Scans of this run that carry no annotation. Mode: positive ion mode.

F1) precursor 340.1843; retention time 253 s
159.0807:506 165.0768:572 171.0885:493 241.1239:572 244.0465:500 244.1385:710 247.1449:598 259.1346:565 305.1121:644 340.1837:999

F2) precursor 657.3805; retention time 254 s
182.0835:21 201.1298:24 215.1462:46 227.1767:20 235.1429:18 339.1822:18 348.1698:22 419.1154:19 655.2513:22 657.3796:999

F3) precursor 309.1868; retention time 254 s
96.0434:210 114.0569:208 120.0827:226 124.0848:199 126.0934:623 136.0797:313 138.0927:543 166.0882:999 167.0915:240 291.1814:374

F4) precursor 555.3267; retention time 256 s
183.1552:134 187.1143:126 217.1227:205 227.1823:180 229.1598:999 230.1664:244 284.1209:137 301.1534:192 412.1941:132 541.2754:131

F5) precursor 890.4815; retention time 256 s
120.0847:355 199.1146:161 227.1077:510 276.1376:220 340.1921:279 434.2122:179 457.2765:999 458.2782:211 498.2649:153 890.4800:637

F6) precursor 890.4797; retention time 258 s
120.0866:234 227.1077:644 231.1754:294 276.1375:460 340.1960:579 406.2168:199 457.2752:999 458.2754:307 615.3605:198 890.4815:527

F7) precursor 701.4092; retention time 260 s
223.1508:20 229.1602:32 250.1556:21 278.1499:23 284.2028:21 285.1702:18 347.1747:29 358.1933:18 590.4147:18 701.4089:999

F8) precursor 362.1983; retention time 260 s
183.1555:802 219.0687:683 228.1099:691 229.1047:666 233.0722:734 251.0843:999 280.1589:734 281.1280:777 301.1737:691 340.7186:717

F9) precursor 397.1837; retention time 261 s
117.0732:76 118.0687:152 130.0682:53 144.0832:54 164.0750:161 190.0906:695 191.0930:99 351.1778:999 352.1802:215 397.1843:88

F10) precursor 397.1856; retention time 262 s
117.0738:59 118.0691:213 130.0684:62 144.0847:77 164.0745:196 190.0911:906 191.0940:106 351.1788:999 352.1820:187 397.1853:70

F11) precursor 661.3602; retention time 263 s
129.0705:250 141.1045:205 156.1057:222 161.0972:212 183.1158:219 201.1269:999 217.0879:252 227.1426:236 229.1237:457 229.1587:212

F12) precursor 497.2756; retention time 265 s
120.0832:362 129.1059:643 156.1035:260 171.1169:149 199.0752:391 200.1429:260 201.1284:999 217.0830:237 264.0956:154 270.1156:192

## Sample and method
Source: Homo sapiens
MS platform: maXis
Study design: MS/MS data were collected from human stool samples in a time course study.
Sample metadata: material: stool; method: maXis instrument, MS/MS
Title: Human Stool Study from Human Stool
Accession: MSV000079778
